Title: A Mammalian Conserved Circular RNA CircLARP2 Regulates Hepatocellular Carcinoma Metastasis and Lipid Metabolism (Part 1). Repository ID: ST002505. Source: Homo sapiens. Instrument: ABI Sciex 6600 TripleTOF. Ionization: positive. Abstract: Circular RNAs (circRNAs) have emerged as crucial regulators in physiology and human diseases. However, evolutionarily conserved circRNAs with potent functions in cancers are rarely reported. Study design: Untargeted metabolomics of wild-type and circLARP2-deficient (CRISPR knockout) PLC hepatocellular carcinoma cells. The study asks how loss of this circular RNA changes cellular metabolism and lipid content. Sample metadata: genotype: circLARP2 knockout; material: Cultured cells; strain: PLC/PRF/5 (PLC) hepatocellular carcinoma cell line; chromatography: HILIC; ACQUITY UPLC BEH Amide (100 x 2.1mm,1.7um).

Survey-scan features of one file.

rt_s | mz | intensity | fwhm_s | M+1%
28 | 721.503 | 8.2e3 | 3 | 44
28 | 445.115 | 5.8e3 | 3 | -
28 | 527.294 | 5.3e3 | 3 | -
28 | 218.499 | 5.2e3 | 4 | -
28 | 446.121 | 4.7e3 | 3 | -
28 | 410.333 | 4.4e3 | 3 | -
28 | 371.102 | 4.4e3 | 3 | -
28 | 662.438 | 4.2e3 | 3 | -
28 | 552.497 | 3.7e3 | 5 | -
28 | 736.537 | 3.6e3 | 3 | -
28 | 447.114 | 2.4e3 | 2 | -
28 | 417.255 | 1.9e4 | 3 | -
28 | 457.282 | 1.5e4 | 3 | -
28 | 418.253 | 8.6e3 | 3 | -
28 | 362.971 | 8.4e3 | 3 | -
28 | 822.480 | 7.2e3 | 5 | 60
28 | 625.535 | 6.2e3 | 3 | -
28 | 396.419 | 5.3e3 | 3 | -
28 | 212.949 | 5.3e3 | 3 | -
28 | 579.532 | 4.7e3 | 3 | -
28 | 223.061 | 3.4e3 | 4 | -
28 | 224.066 | 2.5e3 | 3 | -
29 | 251.979 | 1.3e4 | 3 | -
29 | 554.544 | 1.2e4 | 3 | -
29 | 327.007 | 1.1e4 | 3 | -
29 | 596.593 | 8.7e3 | 3 | -
29 | 329.005 | 8.6e3 | 2 | -
29 | 369.351 | 8.6e3 | 3 | -
29 | 184.099 | 7.9e3 | 2 | -
29 | 121.029 | 7.4e3 | 2 | -
29 | 179.106 | 7.1e3 | 4 | -
29 | 527.517 | 6.4e3 | 3 | -
29 | 326.339 | 6.1e3 | 4 | -
29 | 116.052 | 5.9e3 | 5 | -
29 | 415.038 | 5.6e3 | 5 | -
29 | 269.225 | 4.1e3 | 4 | -
29 | 235.168 | 3.9e3 | 9 | -
29 | 155.047 | 3.7e3 | 3 | -
29 | 221.152 | 3.7e3 | 3 | -
30 | 456.437 | 1.1e4 | 3 | -
30 | 383.348 | 6.7e3 | 3 | -
30 | 270.279 | 5.6e3 | 5 | -
30 | 312.324 | 1.8e4 | 4 | -
30 | 352.186 | 1.4e4 | 4 | -
30 | 149.132 | 1.3e4 | 5 | -
30 | 236.160 | 1.3e4 | 3 | -
30 | 121.101 | 1.1e4 | 4 | -
30 | 105.068 | 1.1e4 | 4 | -
30 | 147.081 | 9.4e3 | 4 | -
30 | 335.182 | 9.2e3 | 3 | -
30 | 375.093 | 8.5e3 | 4 | -
30 | 266.172 | 7.6e3 | 4 | -
30 | 131.084 | 6.5e3 | 4 | -
30 | 163.110 | 6.0e3 | 6 | -
30 | 115.053 | 4.9e3 | 6 | -
30 | 362.300 | 4.5e3 | 3 | -
30 | 230.141 | 3.7e3 | 3 | -
30 | 123.080 | 3.6e3 | 5 | -
30 | 406.290 | 3.3e3 | 4 | -
31 | 170.116 | 1.7e4 | 3 | -
31 | 173.080 | 1.7e4 | 4 | -
31 | 81.070 | 1.5e4 | 4 | -
31 | 95.084 | 1.5e4 | 5 | -
31 | 111.080 | 1.4e4 | 3 | -
31 | 303.299 | 1.2e4 | 4 | -
31 | 137.131 | 1.2e4 | 4 | -
31 | 151.148 | 1.1e4 | 4 | -
31 | 254.212 | 1.1e4 | 4 | -
31 | 135.116 | 1.0e4 | 4 | -
31 | 107.085 | 1.0e4 | 4 | -
31 | 79.053 | 9.8e3 | 3 | -
31 | 187.111 | 9.8e3 | 4 | -
31 | 212.198 | 8.2e3 | 3 | -
31 | 77.038 | 8.0e3 | 3 | -
31 | 85.064 | 7.3e3 | 3 | -
31 | 93.070 | 6.8e3 | 4 | -
31 | 137.095 | 6.8e3 | 5 | -
31 | 147.116 | 6.1e3 | 6 | -
31 | 255.172 | 5.6e3 | 3 | -
31 | 97.101 | 5.5e3 | 4 | -
31 | 128.107 | 5.5e3 | 4 | -
31 | 452.390 | 5.0e3 | 5 | -
31 | 161.131 | 4.7e3 | 4 | -
31 | 483.271 | 3.8e3 | 4 | -
31 | 196.166 | 2.1e3 | 4 | -
32 | 245.225 | 1.9e4 | 4 | -
32 | 279.229 | 1.6e4 | 4 | -
32 | 231.083 | 1.5e4 | 4 | -
32 | 135.079 | 1.2e4 | 4 | -
32 | 308.293 | 1.1e4 | 4 | -
32 | 156.138 | 4.3e3 | 4 | -
32 | 151.112 | 3.3e3 | 4 | -
33 | 482.404 | 1.7e4 | 4 | -
33 | 343.309 | 1.4e4 | 6 | -
33 | 119.084 | 5.4e3 | 6 | -
33 | 195.137 | 2.9e3 | 6 | -
33 | 67.053 | 2.8e3 | 5 | -
33 | 350.302 | 1.9e4 | 4 | -
33 | 265.201 | 1.8e4 | 3 | -
33 | 292.224 | 1.2e4 | 5 | -
33 | 340.291 | 1.1e4 | 2 | -
33 | 276.234 | 9.8e3 | 4 | -
33 | 214.179 | 8.7e3 | 5 | -
33 | 200.163 | 8.3e3 | 6 | -
33 | 249.169 | 4.9e3 | 5 | -
33 | 311.260 | 3.4e3 | 9 | -
33 | 364.316 | 3.4e3 | 4 | -
34 | 512.414 | 1.9e4 | 2 | -
34 | 242.211 | 1.8e4 | 4 | -
34 | 702.533 | 1.7e4 | 2 | 52
34 | 584.469 | 1.3e4 | 4 | -
34 | 688.514 | 1.3e4 | 2 | -
34 | 130.065 | 1.1e4 | 4 | -
34 | 273.165 | 1.1e4 | 2 | -
34 | 372.343 | 1.0e4 | 4 | -
34 | 438.374 | 8.7e3 | 5 | -
34 | 257.224 | 8.6e3 | 3 | -
34 | 413.276 | 8.1e3 | 4 | -
34 | 776.563 | 7.5e3 | 4 | -
34 | 186.147 | 6.8e3 | 4 | -
34 | 274.270 | 6.3e3 | 3 | -
34 | 373.346 | 6.0e3 | 4 | -
34 | 107.048 | 6.0e3 | 6 | -
34 | 194.114 | 5.7e3 | 6 | -
34 | 169.120 | 4.8e3 | 4 | -
34 | 197.153 | 4.5e3 | 4 | -
34 | 578.519 | 3.3e3 | 6 | -
34 | 723.505 | 3.1e3 | 3 | -
34 | 301.137 | 2.8e3 | 6 | -
35 | 810.592 | 1.9e4 | 3 | 41
35 | 832.576 | 1.8e4 | 3 | 55
35 | 794.600 | 1.7e4 | 3 | 50
35 | 818.597 | 1.5e4 | 3 | -
35 | 816.583 | 1.2e4 | 3 | 51
35 | 764.554 | 6.5e3 | 3 | -
35 | 299.293 | 4.2e3 | 6 | -
35 | 768.582 | 1.9e4 | 4 | 51
35 | 774.589 | 1.8e4 | 3 | 46
35 | 705.523 | 1.7e4 | 3 | -
35 | 742.567 | 1.1e4 | 4 | -
35 | 748.527 | 1.0e4 | 6 | 53
35 | 814.627 | 1.0e4 | 3 | -
35 | 690.537 | 9.2e3 | 3 | -
35 | 812.608 | 8.4e3 | 3 | -
35 | 771.603 | 8.2e3 | 3 | -
35 | 246.151 | 5.2e3 | 5 | -
35 | 749.578 | 2.9e3 | 3 | -
35 | 599.498 | 2.8e3 | 4 | -
35 | 649.515 | 2.5e3 | 5 | -
35 | 651.530 | 2.5e3 | 5 | -
35 | 729.520 | 2.4e3 | 5 | -
35 | 751.542 | 2.1e3 | 5 | -
35 | 738.538 | 2.1e3 | 3 | -
36 | 678.501 | 1.7e4 | 2 | -
36 | 398.432 | 7.4e3 | 2 | -
36 | 603.531 | 6.4e3 | 6 | -
36 | 370.404 | 5.8e3 | 3 | -
36 | 245.134 | 4.2e3 | 4 | -
36 | 575.497 | 4.1e3 | 7 | 47
36 | 775.544 | 2.5e3 | 5 | -
36 | 314.217 | 2.5e3 | 4 | -
36 | 549.485 | 2.4e3 | 7 | -
36 | 297.191 | 2.1e3 | 5 | -
37 | 513.533 | 1.1e4 | 3 | -
37 | 360.371 | 8.8e3 | 5 | -
37 | 267.178 | 7.7e3 | 6 | 22
37 | 223.154 | 7.5e3 | 4 | -
37 | 402.391 | 4.8e3 | 3 | -
37 | 529.525 | 4.7e3 | 3 | -
37 | 400.378 | 4.4e3 | 5 | -
37 | 388.392 | 3.4e3 | 3 | -
37 | 490.317 | 2.2e3 | 9 | -
37 | 441.480 | 2.1e3 | 3 | -
38 | 368.135 | 1.4e4 | 4 | -
38 | 390.360 | 8.3e3 | 4 | -
38 | 301.370 | 6.0e3 | 4 | -
38 | 324.287 | 4.6e3 | 3 | -
38 | 329.311 | 4.3e3 | 3 | -
38 | 676.453 | 3.9e3 | 5 | -
38 | 799.534 | 2.5e3 | 5 | -
38 | 650.440 | 1.2e4 | 4 | -
38 | 389.114 | 5.6e3 | 4 | -
38 | 335.106 | 3.1e3 | 4 | -
38 | 770.502 | 3.1e3 | 3 | 78
38 | 230.247 | 3.0e3 | 4 | -
39 | 273.427 | 1.6e4 | 3 | -
39 | 296.255 | 1.4e4 | 3 | -
39 | 303.173 | 1.2e4 | 7 | 16
39 | 650.432 | 9.4e3 | 6 | -
39 | 334.291 | 8.0e3 | 5 | -
39 | 729.585 | 4.2e3 | 3 | -
39 | 490.456 | 3.7e3 | 4 | -
39 | 332.281 | 2.8e3 | 6 | -
40 | 701.554 | 1.7e4 | 3 | 65
40 | 607.382 | 6.9e3 | 8 | -
40 | 257.264 | 6.8e3 | 8 | -
40 | 608.387 | 6.2e3 | 10 | 39
40 | 689.550 | 5.8e3 | 3 | -
40 | 741.523 | 5.4e3 | 4 | -
40 | 726.548 | 4.7e3 | 3 | -
40 | 652.415 | 4.1e3 | 3 | -
40 | 524.331 | 3.5e3 | 4 | -
40 | 723.539 | 3.2e3 | 5 | -
40 | 676.547 | 3.1e3 | 4 | -
40 | 477.309 | 2.5e3 | 4 | -
40 | 183.075 | 2.5e3 | 5 | -
40 | 85.909 | 2.3e3 | 34 | -
40 | 328.317 | 2.2e3 | 13 | -
40 | 233.172 | 5.6e3 | 122 | -
40 | 665.456 | 5.5e3 | 8 | -
40 | 724.529 | 3.7e3 | 2 | -
40 | 450.379 | 2.9e3 | 3 | -
40 | 254.247 | 2.6e3 | 7 | -
40 | 356.285 | 2.2e3 | 7 | -
41 | 393.283 | 9.0e3 | 11 | -
41 | 520.330 | 7.5e3 | 10 | 22
41 | 801.547 | 6.5e3 | 7 | 39
41 | 427.301 | 4.3e3 | 9 | -
41 | 279.159 | 4.1e3 | 12 | -
41 | 208.170 | 3.2e3 | 8 | -
41 | 415.207 | 3.1e3 | 5 | -
41 | 556.436 | 2.7e3 | 3 | -
41 | 435.388 | 2.7e3 | 7 | -
41 | 125.096 | 2.1e3 | 10 | -
42 | 387.308 | 1.1e4 | 9 | 25
42 | 455.332 | 4.4e3 | 12 | 31
42 | 281.263 | 4.2e3 | 11 | -
42 | 237.173 | 4.1e3 | 4 | -
42 | 189.112 | 3.4e3 | 9 | -
42 | 278.246 | 3.2e3 | 7 | -
42 | 173.132 | 3.2e3 | 7 | -
42 | 164.073 | 2.9e3 | 5 | -
42 | 570.452 | 2.6e3 | 7 | -
42 | 200.201 | 2.3e3 | 14 | -
42 | 153.092 | 2.3e3 | 9 | -
42 | 415.339 | 1.3e4 | 7 | 30
42 | 265.254 | 6.4e3 | 6 | -
42 | 251.187 | 4.7e3 | 3 | -
42 | 133.100 | 3.3e3 | 8 | -
42 | 314.338 | 2.9e3 | 9 | -
42 | 266.259 | 2.1e3 | 8 | -
42 | 149.095 | 2.1e3 | 7 | -
43 | 244.186 | 5.8e3 | 7 | -
43 | 321.312 | 5.7e3 | 14 | -
43 | 237.165 | 4.6e3 | 5 | -
43 | 156.138 | 3.8e3 | 9 | -
43 | 312.325 | 3.7e3 | 9 | -
43 | 734.551 | 2.8e3 | 3 | -
43 | 332.287 | 2.5e3 | 8 | -
43 | 228.231 | 2.2e3 | 8 | -
43 | 459.274 | 2.2e3 | 5 | -
43 | 536.161 | 2.2e3 | 26 | -
44 | 100.074 | 4.1e3 | 15 | -
44 | 360.318 | 3.6e3 | 12 | -
44 | 258.276 | 2.8e3 | 3 | -
44 | 294.241 | 2.3e3 | 10 | -
44 | 130.064 | 1.6e4 | 24 | 15
44 | 432.279 | 9.1e3 | 8 | 25
44 | 281.194 | 4.8e3 | 5 | -
44 | 74.023 | 2.2e3 | 10 | -
45 | 196.095 | 1.5e4 | 3 | 12
45 | 381.307 | 1.1e4 | 5 | 39
45 | 136.076 | 8.5e3 | 3 | -
45 | 223.154 | 6.4e3 | 8 | -
45 | 245.137 | 2.4e3 | 5 | -
46 | 179.068 | 5.4e3 | 6 | -
46 | 137.058 | 4.8e3 | 5 | -
46 | 172.096 | 3.4e3 | 9 | -
46 | 288.253 | 2.7e3 | 28 | -
46 | 328.202 | 2.4e3 | 10 | -
46 | 114.090 | 1.6e4 | 12 | 8
46 | 353.277 | 5.0e3 | 3 | -
46 | 248.250 | 2.4e3 | 8 | -
47 | 360.376 | 3.3e3 | 6 | -
47 | 139.110 | 2.7e3 | 15 | -
48 | 291.274 | 3.2e3 | 5 | -
48 | 354.337 | 3.2e3 | 8 | -
48 | 257.221 | 5.1e3 | 3 | -
48 | 267.181 | 5.0e3 | 10 | -
48 | 171.138 | 4.4e3 | 5 | -
48 | 398.431 | 2.7e3 | 4 | -
48 | 129.102 | 2.5e3 | 10 | -
48 | 402.390 | 2.5e3 | 6 | -
49 | 104.070 | 6.6e3 | 4 | -
49 | 315.109 | 6.1e3 | 4 | 21
49 | 158.059 | 4.1e3 | 15 | -
49 | 347.229 | 3.5e3 | 4 | -
49 | 352.316 | 2.3e3 | 5 | -
50 | 175.085 | 1.0e4 | 16 | -
50 | 84.044 | 5.6e3 | 10 | -
50 | 142.122 | 2.8e3 | 6 | -
50 | 240.150 | 2.8e3 | 5 | -
50 | 375.367 | 2.6e3 | 14 | -
50 | 88.075 | 2.5e3 | 7 | -
50 | 308.222 | 2.2e3 | 4 | -
50 | 132.044 | 5.8e3 | 21 | -
50 | 209.138 | 5.5e3 | 11 | -
50 | 241.192 | 2.4e3 | 6 | -
50 | 207.126 | 2.3e3 | 5 | -
50 | 784.583 | 2.2e3 | 9 | 56
50 | 353.266 | 2.1e3 | 9 | -
51 | 148.040 | 3.6e3 | 20 | -
51 | 344.315 | 3.0e3 | 7 | -
51 | 231.121 | 2.9e3 | 10 | -
51 | 455.329 | 2.4e3 | 12 | -
51 | 216.196 | 2.4e3 | 8 | -
51 | 305.156 | 2.3e3 | 3 | -
51 | 718.564 | 2.3e3 | 11 | -
52 | 286.309 | 9.9e3 | 21 | -
52 | 432.276 | 7.5e3 | 7 | -
52 | 86.060 | 5.8e3 | 7 | -
52 | 221.089 | 3.9e3 | 18 | -
52 | 173.070 | 3.3e3 | 7 | -
52 | 311.232 | 2.9e3 | 5 | -
52 | 339.290 | 2.7e3 | 6 | -
52 | 335.109 | 2.5e3 | 8 | -
52 | 108.053 | 2.3e3 | 18 | -
52 | 150.053 | 8.6e3 | 9 | -
52 | 184.095 | 2.4e3 | 9 | -
53 | 90.055 | 6.5e3 | 6 | -
54 | 787.598 | 4.9e3 | 12 | 46
54 | 221.093 | 4.1e3 | 13 | -
54 | 390.354 | 3.8e3 | 16 | -
54 | 306.263 | 3.8e3 | 12 | -
54 | 279.155 | 2.7e3 | 11 | -
54 | 387.270 | 2.3e3 | 5 | -
54 | 718.531 | 2.2e3 | 19 | -
54 | 89.070 | 3.3e3 | 20 | -
54 | 359.317 | 3.3e3 | 3 | -
54 | 184.098 | 2.6e3 | 5 | -
54 | 233.150 | 2.5e3 | 7 | -
54 | 335.103 | 2.5e3 | 5 | -
54 | 270.278 | 2.4e3 | 22 | -
54 | 62.989 | 2.3e3 | 3 | -
54 | 485.496 | 2.2e3 | 5 | -
54 | 340.352 | 2.1e3 | 3 | -
55 | 63.997 | 1.1e4 | 7 | -
55 | 72.044 | 3.5e3 | 29 | -
55 | 176.088 | 2.5e3 | 8 | -
55 | 287.312 | 2.4e3 | 21 | -
55 | 61.010 | 2.2e3 | 6 | -
55 | 176.070 | 2.2e3 | 16 | -
56 | 289.289 | 3.0e3 | 5 | -
56 | 221.153 | 2.2e3 | 9 | -
56 | 158.078 | 2.1e3 | 9 | -
56 | 253.163 | 3.6e3 | 18 | -
56 | 136.061 | 2.2e3 | 6 | -
56 | 165.114 | 2.1e3 | 15 | -
57 | 363.327 | 4.3e3 | 10 | -
57 | 158.057 | 3.9e3 | 8 | -
57 | 314.338 | 3.0e3 | 11 | -
57 | 207.125 | 2.8e3 | 6 | -
57 | 219.214 | 2.2e3 | 7 | -
57 | 245.097 | 2.1e3 | 7 | -
57 | 235.164 | 2.1e3 | 6 | -
58 | 231.096 | 6.3e3 | 9 | -
58 | 149.021 | 6.3e3 | 12 | -
58 | 242.282 | 4.4e3 | 14 | -
58 | 230.246 | 3.4e3 | 20 | -
58 | 221.115 | 2.5e3 | 3 | -
58 | 372.229 | 2.2e3 | 10 | -
59 | 96.043 | 7.9e3 | 7 | -
59 | 106.027 | 5.7e3 | 9 | -
59 | 166.119 | 2.4e3 | 4 | -
59 | 312.323 | 2.2e3 | 7 | -
59 | 359.314 | 2.2e3 | 6 | -
60 | 256.173 | 5.0e3 | 6 | -
60 | 192.158 | 4.5e3 | 13 | -
60 | 89.059 | 4.3e3 | 13 | -
60 | 265.067 | 3.8e3 | 6 | -
60 | 353.046 | 3.7e3 | 19 | -
60 | 734.557 | 2.8e3 | 9 | -
60 | 270.311 | 2.6e3 | 11 | -
60 | 520.328 | 2.2e3 | 13 | -
60 | 747.568 | 2.1e3 | 11 | -
60 | 78.033 | 1.5e4 | 9 | -
60 | 244.090 | 8.1e3 | 7 | -
60 | 371.225 | 7.0e3 | 24 | -
60 | 151.096 | 6.9e3 | 12 | -
60 | 223.141 | 5.5e3 | 11 | -
60 | 105.043 | 4.1e3 | 8 | -
60 | 335.101 | 3.3e3 | 11 | -
60 | 219.132 | 3.3e3 | 12 | -
60 | 272.261 | 3.1e3 | 5 | -
60 | 339.291 | 3.0e3 | 8 | -
60 | 285.181 | 3.0e3 | 6 | -
60 | 705.575 | 2.2e3 | 5 | -
61 | 217.104 | 1.0e4 | 14 | -
61 | 122.679 | 9.9e3 | 8 | -
61 | 192.162 | 5.0e3 | 13 | -
61 | 147.077 | 4.2e3 | 7 | -
61 | 272.293 | 2.5e3 | 6 | -
62 | 261.130 | 1.3e4 | 15 | -
62 | 782.571 | 5.4e3 | 13 | -
62 | 313.274 | 4.6e3 | 5 | -
62 | 259.281 | 3.1e3 | 11 | -
62 | 277.103 | 3.1e3 | 13 | -
62 | 157.078 | 2.8e3 | 4 | -
62 | 135.083 | 2.7e3 | 7 | -
62 | 133.085 | 1.2e4 | 12 | -
